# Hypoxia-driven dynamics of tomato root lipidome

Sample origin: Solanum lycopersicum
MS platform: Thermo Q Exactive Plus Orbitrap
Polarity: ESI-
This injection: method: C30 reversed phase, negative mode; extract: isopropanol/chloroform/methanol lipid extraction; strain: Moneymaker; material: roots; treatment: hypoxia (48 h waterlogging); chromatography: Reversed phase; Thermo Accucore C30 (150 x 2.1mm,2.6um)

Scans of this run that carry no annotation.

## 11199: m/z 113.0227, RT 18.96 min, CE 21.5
moz = np.array([68.994])
y = np.array([100])

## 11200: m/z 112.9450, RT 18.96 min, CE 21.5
moz = np.array([68.994])
y = np.array([100])

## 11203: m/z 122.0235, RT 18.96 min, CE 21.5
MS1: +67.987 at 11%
moz = np.array([122.023, 94.028, 67.931, 103.928])
y = np.array([100, 36, 7, 7])

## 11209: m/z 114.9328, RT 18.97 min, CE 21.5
moz = np.array([114.933, 99.924, 68.994, 97.930])
y = np.array([100, 58, 16, 10])

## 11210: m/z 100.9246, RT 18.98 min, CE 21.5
moz = np.array([100.925, 83.929])
y = np.array([100, 2])

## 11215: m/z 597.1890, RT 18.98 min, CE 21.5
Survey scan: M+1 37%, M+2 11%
moz = np.array([158.974, 115.919, 112.984, 100.932, 398.331, 151.105, 95.113, 131.998, 107.053, 134.064])
y = np.array([100, 47, 13, 10, 6, 5, 5, 5, 5, 5])

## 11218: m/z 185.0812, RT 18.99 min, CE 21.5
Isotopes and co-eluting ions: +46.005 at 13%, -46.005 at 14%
moz = np.array([156.894, 141.091, 140.899, 185.081, 125.096, 99.924, 141.904])
y = np.array([100, 77, 58, 47, 27, 8, 7])

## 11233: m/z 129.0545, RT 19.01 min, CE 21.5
moz = np.array([99.924, 85.028, 84.937])
y = np.array([100, 82, 28])

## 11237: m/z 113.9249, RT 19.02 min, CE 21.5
moz = np.array([113.925, 68.994, 69.998, 97.930, 70.879, 59.049])
y = np.array([100, 45, 42, 10, 5, 2])

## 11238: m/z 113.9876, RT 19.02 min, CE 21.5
moz = np.array([68.994, 69.998, 97.930, 113.987, 59.049])
y = np.array([100, 92, 31, 23, 4])

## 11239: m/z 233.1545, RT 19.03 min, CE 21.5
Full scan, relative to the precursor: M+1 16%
moz = np.array([233.154, 201.940, 188.942, 97.064, 159.065, 188.072, 71.993, 65.093, 62.958])
y = np.array([100, 2, 2, 1, 1, 1, 1, 1, 1])

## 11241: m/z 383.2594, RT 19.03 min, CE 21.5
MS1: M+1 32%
moz = np.array([383.259, 77.104])
y = np.array([100, 1])

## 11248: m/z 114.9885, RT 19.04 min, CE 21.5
moz = np.array([99.924, 68.994, 97.930])
y = np.array([100, 17, 14])

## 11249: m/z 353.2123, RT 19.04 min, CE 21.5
moz = np.array([353.212, 161.935, 206.081, 166.183, 204.023])
y = np.array([100, 4, 3, 3, 3])

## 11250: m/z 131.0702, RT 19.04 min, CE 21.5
moz = np.array([113.925, 99.924, 87.044, 131.070, 85.064, 98.938, 52.979])
y = np.array([100, 45, 38, 24, 8, 5, 5])

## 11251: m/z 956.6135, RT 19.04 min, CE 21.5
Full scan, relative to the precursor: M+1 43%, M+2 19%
moz = np.array([158.974, 115.919, 100.932])
y = np.array([100, 45, 16])

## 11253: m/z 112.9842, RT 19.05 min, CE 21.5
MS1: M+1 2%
moz = np.array([68.994, 112.984])
y = np.array([100, 9])

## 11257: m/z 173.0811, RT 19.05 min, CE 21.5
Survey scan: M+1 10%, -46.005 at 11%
moz = np.array([173.081, 111.080, 129.878, 59.012, 129.091, 115.919, 99.924, 116.927, 129.054, 127.112, 112.084])
y = np.array([100, 56, 9, 9, 8, 8, 7, 7, 4, 4, 3])

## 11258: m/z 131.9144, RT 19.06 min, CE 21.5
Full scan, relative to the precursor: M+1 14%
moz = np.array([115.919, 99.924, 100.932])
y = np.array([100, 7, 6])

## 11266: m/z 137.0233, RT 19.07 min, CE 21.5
moz = np.array([137.023, 93.033, 108.020])
y = np.array([100, 96, 16])

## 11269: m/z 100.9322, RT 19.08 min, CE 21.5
moz = np.array([100.932, 83.929])
y = np.array([100, 1])

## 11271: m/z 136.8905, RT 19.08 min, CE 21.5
moz = np.array([136.891, 93.033, 91.975, 103.001])
y = np.array([100, 14, 2, 2])

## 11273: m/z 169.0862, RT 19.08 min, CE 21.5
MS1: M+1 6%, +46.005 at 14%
moz = np.array([125.096, 169.086, 97.064, 71.049, 125.060, 141.090, 125.070, 65.064, 83.048, 123.134, 78.965])
y = np.array([100, 45, 11, 10, 9, 6, 6, 6, 5, 5, 5])

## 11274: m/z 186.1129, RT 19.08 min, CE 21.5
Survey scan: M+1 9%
moz = np.array([186.113, 125.096, 142.897, 158.892, 142.094, 126.099])
y = np.array([100, 66, 12, 12, 3, 3])

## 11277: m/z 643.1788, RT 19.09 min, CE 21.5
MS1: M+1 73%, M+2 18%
moz = np.array([158.975, 115.919, 100.932, 112.985])
y = np.array([100, 47, 21, 10])

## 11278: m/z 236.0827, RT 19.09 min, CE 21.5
moz = np.array([178.040, 176.024, 174.008, 103.918, 204.940, 91.930, 236.085, 203.938, 194.034, 63.978])
y = np.array([100, 76, 23, 22, 20, 13, 12, 10, 10, 7])

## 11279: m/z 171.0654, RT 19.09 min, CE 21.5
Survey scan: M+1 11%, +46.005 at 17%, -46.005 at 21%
moz = np.array([127.075, 171.066, 127.112, 109.064, 83.048, 102.097, 55.966, 56.017])
y = np.array([100, 48, 13, 11, 10, 8, 7, 7])

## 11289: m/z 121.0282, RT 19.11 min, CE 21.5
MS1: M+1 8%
moz = np.array([121.028, 70.985, 94.029, 70.989, 96.966, 72.951])
y = np.array([100, 6, 6, 6, 2, 2])

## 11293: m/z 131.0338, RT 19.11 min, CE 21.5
moz = np.array([113.925, 87.044, 69.993, 99.924, 69.989, 131.034, 85.065, 98.938])
y = np.array([100, 32, 26, 26, 17, 13, 12, 7])

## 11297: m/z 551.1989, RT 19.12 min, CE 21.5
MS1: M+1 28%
moz = np.array([112.984, 68.994])
y = np.array([100, 11])

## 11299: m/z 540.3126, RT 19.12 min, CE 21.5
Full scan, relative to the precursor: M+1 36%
moz = np.array([495.314, 99.924, 144.923, 115.920, 100.932, 406.407, 227.154, 162.138, 59.043])
y = np.array([100, 71, 62, 32, 17, 9, 9, 8, 8])

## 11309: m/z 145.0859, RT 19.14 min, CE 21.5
moz = np.array([115.919, 100.932, 116.919, 101.932, 101.059, 116.927, 99.924])
y = np.array([100, 63, 11, 8, 5, 5, 4])

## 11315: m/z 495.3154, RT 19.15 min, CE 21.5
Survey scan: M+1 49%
moz = np.array([495.315, 55.036, 57.970, 116.927, 382.405, 429.020, 74.091, 53.937, 81.116])
y = np.array([100, 5, 3, 3, 3, 3, 3, 2, 2])

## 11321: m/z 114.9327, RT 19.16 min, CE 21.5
moz = np.array([114.933, 99.924, 68.994, 97.930])
y = np.array([100, 68, 16, 11])

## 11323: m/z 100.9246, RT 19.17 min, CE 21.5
moz = np.array([100.925, 83.929])
y = np.array([100, 2])

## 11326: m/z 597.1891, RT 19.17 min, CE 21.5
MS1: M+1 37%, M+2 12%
moz = np.array([158.975, 115.919, 100.932, 112.984])
y = np.array([100, 51, 17, 16])

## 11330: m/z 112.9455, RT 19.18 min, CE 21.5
moz = np.array([68.994])
y = np.array([100])

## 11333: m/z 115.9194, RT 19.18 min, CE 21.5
moz = np.array([115.919, 99.924, 70.404])
y = np.array([100, 11, 2])

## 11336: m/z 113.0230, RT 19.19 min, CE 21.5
moz = np.array([68.994])
y = np.array([100])

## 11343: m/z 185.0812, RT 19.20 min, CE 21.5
moz = np.array([156.894, 140.899, 141.091, 185.082, 125.096, 123.080, 141.054, 113.096])
y = np.array([100, 88, 79, 74, 30, 13, 12, 8])

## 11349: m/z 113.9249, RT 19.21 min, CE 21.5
moz = np.array([113.925, 68.994, 69.998, 97.930, 70.878])
y = np.array([100, 55, 51, 12, 6])

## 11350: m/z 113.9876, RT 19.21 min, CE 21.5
moz = np.array([68.994, 69.998, 97.930, 113.988])
y = np.array([100, 77, 23, 17])

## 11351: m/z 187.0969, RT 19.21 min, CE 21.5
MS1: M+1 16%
moz = np.array([187.097, 125.096, 159.893, 158.892, 143.898, 142.897, 126.099, 59.012, 99.924])
y = np.array([100, 43, 16, 12, 9, 9, 3, 2, 2])

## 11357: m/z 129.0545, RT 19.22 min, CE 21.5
moz = np.array([85.028, 99.924, 71.020, 71.016, 129.054, 92.988, 64.883])
y = np.array([100, 87, 61, 48, 42, 23, 22])

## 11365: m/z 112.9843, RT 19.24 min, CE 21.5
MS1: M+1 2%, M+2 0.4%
moz = np.array([68.994, 112.984])
y = np.array([100, 9])

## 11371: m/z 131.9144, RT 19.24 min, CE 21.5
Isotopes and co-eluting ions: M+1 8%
moz = np.array([115.919, 70.214, 100.932, 99.924])
y = np.array([100, 7, 6, 6])

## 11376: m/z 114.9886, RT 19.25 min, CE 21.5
moz = np.array([99.924, 68.994, 97.930])
y = np.array([100, 21, 13])

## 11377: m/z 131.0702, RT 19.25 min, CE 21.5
moz = np.array([113.925, 99.924, 87.044, 131.070, 85.064, 109.971])
y = np.array([100, 42, 37, 31, 12, 6])

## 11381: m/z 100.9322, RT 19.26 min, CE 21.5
moz = np.array([100.932, 83.929])
y = np.array([100, 1])

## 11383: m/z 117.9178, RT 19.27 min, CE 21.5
moz = np.array([99.924, 117.918, 68.928, 100.924, 68.924, 101.923])
y = np.array([100, 41, 18, 16, 10, 5])

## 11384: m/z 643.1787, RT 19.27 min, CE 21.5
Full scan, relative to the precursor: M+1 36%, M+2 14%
moz = np.array([158.975, 115.919, 100.932])
y = np.array([100, 50, 21])

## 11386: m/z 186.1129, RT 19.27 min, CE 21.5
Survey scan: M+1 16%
moz = np.array([186.113, 125.096, 158.892, 142.897, 169.086, 127.888])
y = np.array([100, 60, 17, 11, 4, 3])

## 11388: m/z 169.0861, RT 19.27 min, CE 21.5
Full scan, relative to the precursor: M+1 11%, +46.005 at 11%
moz = np.array([125.096, 169.086, 125.060, 97.065, 83.048, 71.049, 107.142, 56.978])
y = np.array([100, 45, 12, 11, 7, 6, 5, 4])

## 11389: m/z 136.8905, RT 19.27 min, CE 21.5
moz = np.array([136.891, 93.033, 61.087, 132.980])
y = np.array([100, 19, 3, 3])

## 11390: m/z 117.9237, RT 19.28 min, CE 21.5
moz = np.array([117.927, 99.924, 100.925, 101.923])
y = np.array([100, 64, 11, 3])

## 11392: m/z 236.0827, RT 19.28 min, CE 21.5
moz = np.array([178.040, 176.024, 91.930, 236.083, 103.919, 174.009, 135.993, 204.940, 145.929, 140.160])
y = np.array([100, 81, 27, 23, 21, 20, 12, 10, 8, 8])

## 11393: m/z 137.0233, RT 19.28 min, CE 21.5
moz = np.array([137.023, 93.033, 86.042])
y = np.array([100, 87, 10])

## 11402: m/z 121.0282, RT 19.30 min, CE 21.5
moz = np.array([121.028, 70.989, 94.029, 70.984, 96.008])
y = np.array([100, 6, 5, 4, 2])

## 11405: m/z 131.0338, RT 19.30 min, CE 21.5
moz = np.array([113.925, 99.924, 87.044, 131.034, 85.064, 67.974])
y = np.array([100, 42, 36, 23, 18, 5])

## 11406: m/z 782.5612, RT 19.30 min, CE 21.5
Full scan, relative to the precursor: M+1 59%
moz = np.array([158.975, 115.919, 100.932])
y = np.array([100, 40, 15])
